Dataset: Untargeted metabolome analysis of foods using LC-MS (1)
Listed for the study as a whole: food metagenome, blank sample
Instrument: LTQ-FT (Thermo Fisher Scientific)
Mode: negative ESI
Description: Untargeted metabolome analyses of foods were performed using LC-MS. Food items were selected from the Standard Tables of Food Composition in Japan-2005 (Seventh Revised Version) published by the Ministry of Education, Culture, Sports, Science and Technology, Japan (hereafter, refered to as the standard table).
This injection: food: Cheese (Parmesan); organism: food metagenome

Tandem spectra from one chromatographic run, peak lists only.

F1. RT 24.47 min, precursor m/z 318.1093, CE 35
300.108 [956] 274.133 [754] 256.123 [79] 238.096 [999] 220.138 [82] 194.000 [637] 181.046 [286] 179.993 [80] 166.110 [57] 163.074 [136] 154.032 [328] 145.053 [44] 136.060 [64] 119.013 [99]

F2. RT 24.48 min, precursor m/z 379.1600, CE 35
361.174 [70] 349.203 [999] 335.284 [70] 317.210 [56] 292.186 [768] 274.233 [445]

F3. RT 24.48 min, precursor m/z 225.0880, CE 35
181.031 [999]

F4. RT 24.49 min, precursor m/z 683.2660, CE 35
518.174 [999] 353.186 [390]

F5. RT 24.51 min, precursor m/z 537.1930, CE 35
446.867 [584] 446.239 [104] 436.260 [356] 387.219 [82] 372.184 [55] 344.993 [999] 326.895 [43] 243.995 [46] 226.139 [213] 220.002 [573] 201.893 [74] 184.022 [61]

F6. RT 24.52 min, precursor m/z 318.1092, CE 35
300.117 [976] 274.212 [605] 256.185 [77] 238.153 [999] 220.092 [91] 194.063 [643] 181.076 [312] 179.989 [76] 166.060 [58] 162.939 [175] 154.006 [406] 151.068 [43] 136.043 [85] 119.063 [124]

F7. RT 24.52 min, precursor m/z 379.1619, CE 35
361.148 [84] 349.212 [999] 335.194 [61] 317.231 [43] 292.176 [791] 274.188 [468]

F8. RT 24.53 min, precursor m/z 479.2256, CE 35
461.312 [999] 435.282 [287] 324.208 [44] 289.054 [44] 153.996 [47]

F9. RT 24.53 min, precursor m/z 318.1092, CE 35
301.120 [999] 300.084 [875] 275.236 [651] 274.172 [549] 257.221 [89] 256.167 [47] 239.133 [800] 238.153 [905] 221.054 [53] 220.274 [134] 195.053 [340] 194.012 [772] 182.010 [218] 181.052 [461] 180.028 [122] 167.041 [54] 166.036 [88] 164.085 [103] 163.011 [227] 155.088 [165] 154.041 [554] 150.953 [72] 144.968 [46] 136.972 [70] 136.068 [91] 120.057 [49] 119.047 [171]

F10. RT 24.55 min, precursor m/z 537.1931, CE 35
446.955 [517] 446.227 [82] 436.154 [589] 418.189 [43] 387.181 [122] 372.202 [85] 344.958 [999] 326.861 [96] 243.831 [55] 226.109 [194] 219.893 [478] 201.969 [47]

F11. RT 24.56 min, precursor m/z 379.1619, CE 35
361.168 [60] 349.219 [999] 335.241 [59] 317.261 [56] 292.267 [790] 274.193 [481]

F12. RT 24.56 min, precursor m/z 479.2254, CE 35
461.281 [999] 435.308 [285] 324.257 [46] 289.204 [48] 154.076 [47]

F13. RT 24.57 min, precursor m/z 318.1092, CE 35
301.164 [689] 300.130 [999] 275.112 [318] 274.159 [520] 257.168 [71] 256.150 [70] 239.197 [626] 238.116 [919] 221.085 [50] 220.118 [102] 195.132 [285] 194.036 [801] 182.127 [159] 181.037 [370] 180.045 [117] 166.131 [47] 164.036 [57] 162.995 [188] 154.993 [124] 154.054 [533] 151.028 [52] 145.090 [41] 137.041 [49] 136.041 [72] 120.024 [40] 118.981 [137]

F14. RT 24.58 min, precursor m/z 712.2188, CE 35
546.920 [999] 502.993 [285] 384.118 [238]

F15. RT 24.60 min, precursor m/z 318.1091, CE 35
301.197 [787] 300.134 [979] 275.143 [484] 274.141 [584] 257.212 [80] 256.309 [94] 239.124 [833] 238.114 [999] 221.141 [59] 220.186 [116] 195.040 [302] 194.019 [882] 182.126 [200] 181.073 [444] 180.084 [98] 166.083 [69] 164.043 [67] 162.997 [179] 155.125 [145] 153.971 [547] 151.075 [56] 145.020 [47] 137.054 [58] 135.990 [108] 123.022 [48] 120.076 [42] 119.017 [122]

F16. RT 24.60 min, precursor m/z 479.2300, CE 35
461.266 [999] 435.349 [280] 154.100 [44]

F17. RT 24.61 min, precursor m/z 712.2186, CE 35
546.975 [999] 502.810 [215] 384.156 [367]

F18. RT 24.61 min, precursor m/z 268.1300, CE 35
250.161 [999] 225.178 [55] 224.198 [678] 207.147 [582] 206.001 [63] 196.029 [302] 188.161 [895] 179.106 [106] 170.113 [147] 153.970 [591] 130.927 [127] 110.034 [230]

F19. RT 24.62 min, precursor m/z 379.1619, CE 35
362.220 [132] 361.341 [82] 350.316 [628] 349.237 [999] 336.148 [87] 318.211 [58] 317.242 [45] 293.169 [439] 292.160 [707] 275.296 [248] 274.211 [420] 154.000 [41]

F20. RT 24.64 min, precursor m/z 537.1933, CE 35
521.285 [42] 491.981 [58] 447.809 [376] 446.685 [98] 437.187 [504] 436.209 [615] 388.124 [65] 373.263 [999] 372.403 [100] 346.073 [425] 344.986 [365] 334.281 [44] 226.978 [69] 220.995 [85] 219.867 [239]

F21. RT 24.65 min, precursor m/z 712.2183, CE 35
546.945 [999] 502.970 [250] 384.141 [200]

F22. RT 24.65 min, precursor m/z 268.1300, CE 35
250.089 [999] 225.182 [79] 224.121 [562] 207.175 [517] 196.135 [464] 188.129 [888] 179.166 [131] 170.059 [118] 164.074 [45] 154.051 [609] 130.972 [126] 109.971 [141]

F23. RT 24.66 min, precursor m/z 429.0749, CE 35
400.941 [75] 385.054 [249] 383.135 [999] 263.996 [94]

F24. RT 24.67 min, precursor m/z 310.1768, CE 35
293.193 [90] 292.068 [388] 266.053 [529] 264.003 [574] 250.035 [40] 211.025 [49] 195.093 [825] 114.006 [999]

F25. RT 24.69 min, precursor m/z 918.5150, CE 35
901.512 [115] 900.516 [999] 882.454 [54] 857.738 [50] 856.471 [60] 805.785 [57] 790.476 [77] 697.458 [58] 677.402 [328] 676.770 [57] 562.310 [409] 540.280 [362] 539.630 [52] 523.468 [180] 522.360 [239] 518.445 [116] 505.368 [45] 504.318 [59] 479.379 [58] 412.261 [186] 394.402 [791] 377.105 [60] 376.350 [80] 359.165 [72] 349.257 [45]

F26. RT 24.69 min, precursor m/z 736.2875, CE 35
288.235 [999]

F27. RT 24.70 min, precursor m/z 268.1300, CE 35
250.103 [922] 225.227 [73] 224.210 [597] 207.091 [650] 205.987 [65] 196.016 [470] 188.105 [999] 182.108 [45] 179.145 [158] 170.066 [92] 154.033 [650] 130.973 [179] 110.006 [161]

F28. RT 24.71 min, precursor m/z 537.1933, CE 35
521.367 [42] 520.404 [86] 448.279 [68] 447.677 [81] 446.723 [108] 440.279 [103] 437.274 [383] 436.211 [999] 419.111 [65] 387.272 [40] 373.294 [738] 351.332 [64] 346.068 [214] 345.003 [215] 226.023 [54] 221.012 [80] 219.948 [87]

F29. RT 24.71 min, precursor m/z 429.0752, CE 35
401.121 [76] 385.111 [195] 383.125 [999] 263.955 [96]

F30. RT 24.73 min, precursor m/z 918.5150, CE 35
901.557 [55] 900.519 [709] 899.631 [75] 857.310 [41] 856.421 [44] 805.427 [42] 790.583 [47] 773.518 [44] 697.585 [55] 677.519 [296] 579.285 [73] 562.378 [463] 540.349 [330] 523.384 [204] 522.380 [270] 518.365 [183] 412.347 [201] 394.396 [999] 377.423 [69] 376.408 [147] 359.171 [117]

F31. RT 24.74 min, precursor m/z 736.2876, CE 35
288.158 [999]

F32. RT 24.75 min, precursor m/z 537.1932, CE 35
520.452 [53] 492.412 [85] 470.226 [66] 447.842 [151] 446.805 [123] 437.187 [504] 436.226 [999] 376.083 [83] 373.249 [676] 372.307 [79] 346.055 [180] 344.983 [281] 227.094 [60] 226.026 [81] 221.067 [84] 219.989 [151]

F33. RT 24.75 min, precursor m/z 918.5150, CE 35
902.584 [165] 901.523 [964] 900.506 [532] 857.311 [94] 839.641 [200] 830.598 [78] 791.478 [80] 789.562 [113] 774.581 [115] 745.637 [70] 678.468 [234] 677.333 [276] 675.357 [77] 569.312 [56] 563.231 [217] 562.306 [380] 542.341 [62] 541.405 [273] 540.419 [523] 523.350 [300] 522.540 [301] 518.553 [118] 505.713 [82] 412.307 [136] 395.332 [329] 394.367 [999] 377.227 [82] 359.300 [111]

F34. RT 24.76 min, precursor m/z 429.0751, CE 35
400.889 [79] 385.166 [200] 383.188 [999] 264.067 [112]

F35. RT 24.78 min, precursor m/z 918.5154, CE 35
901.655 [135] 900.515 [999] 874.709 [62] 857.718 [41] 856.792 [130] 805.544 [60] 790.654 [105] 789.688 [65] 773.519 [73] 772.575 [66] 728.604 [54] 677.524 [557] 660.528 [43] 659.534 [50] 562.440 [320] 540.350 [308] 523.379 [212] 522.506 [274] 518.577 [102] 412.407 [85] 394.408 [931] 377.199 [69] 376.280 [77] 359.364 [195]

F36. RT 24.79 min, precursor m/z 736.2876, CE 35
288.120 [999]

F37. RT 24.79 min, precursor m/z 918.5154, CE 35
902.460 [118] 901.660 [536] 900.682 [592] 875.342 [63] 858.529 [88] 857.661 [79] 839.645 [70] 773.757 [76] 745.187 [75] 716.431 [58] 678.445 [170] 677.596 [251] 598.385 [84] 563.446 [95] 562.332 [193] 541.400 [112] 540.423 [232] 524.409 [87] 523.398 [215] 522.368 [283] 519.396 [83] 518.409 [113] 412.189 [208] 396.272 [65] 395.363 [217] 394.385 [999] 376.288 [58] 359.287 [149]

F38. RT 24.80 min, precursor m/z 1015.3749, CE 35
925.269 [606] 865.448 [41] 740.246 [999] 698.378 [185] 639.324 [359] 597.340 [128] 579.146 [46]

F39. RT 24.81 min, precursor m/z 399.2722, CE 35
382.372 [83] 357.339 [999] 355.342 [68] 353.216 [78] 339.320 [215] 313.384 [47] 173.091 [257] 131.017 [129]

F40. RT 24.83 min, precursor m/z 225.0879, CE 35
181.044 [999]

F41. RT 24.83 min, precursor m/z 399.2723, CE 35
382.439 [102] 357.330 [999] 355.370 [47] 353.102 [64] 339.310 [213] 225.260 [44] 173.108 [250] 131.010 [138]

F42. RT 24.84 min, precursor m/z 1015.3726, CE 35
925.258 [726] 740.308 [999] 698.283 [229] 639.352 [448] 597.365 [104] 579.285 [45]

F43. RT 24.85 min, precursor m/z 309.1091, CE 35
291.102 [999] 180.019 [79]

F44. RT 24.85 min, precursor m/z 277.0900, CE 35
259.127 [834] 241.081 [62] 233.015 [42] 187.110 [161] 128.010 [999]

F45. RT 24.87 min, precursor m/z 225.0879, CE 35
181.041 [999]

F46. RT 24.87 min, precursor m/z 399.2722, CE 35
382.385 [91] 357.303 [999] 355.374 [57] 353.216 [47] 339.394 [208] 225.182 [45] 173.123 [260] 130.942 [113]

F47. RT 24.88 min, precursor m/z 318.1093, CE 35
300.208 [764] 274.164 [999] 256.190 [58] 238.104 [595] 220.133 [68] 217.126 [41] 194.064 [373] 181.074 [177] 179.958 [73] 163.001 [100] 153.955 [244] 145.076 [273] 136.004 [71] 119.007 [51]

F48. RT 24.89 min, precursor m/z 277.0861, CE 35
259.171 [754] 128.004 [999]

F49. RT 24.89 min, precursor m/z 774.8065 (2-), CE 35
1259.489 [999] 765.780 [40] 752.956 [296] 743.971 [108] 629.359 [536] 609.307 [81] 607.358 [41] 290.214 [165]

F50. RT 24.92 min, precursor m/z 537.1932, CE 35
519.060 [57] 446.839 [113] 436.211 [999] 418.248 [64] 344.867 [270] 226.116 [52] 219.775 [151]

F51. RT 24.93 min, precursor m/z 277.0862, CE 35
259.054 [672] 241.043 [61] 128.000 [999]
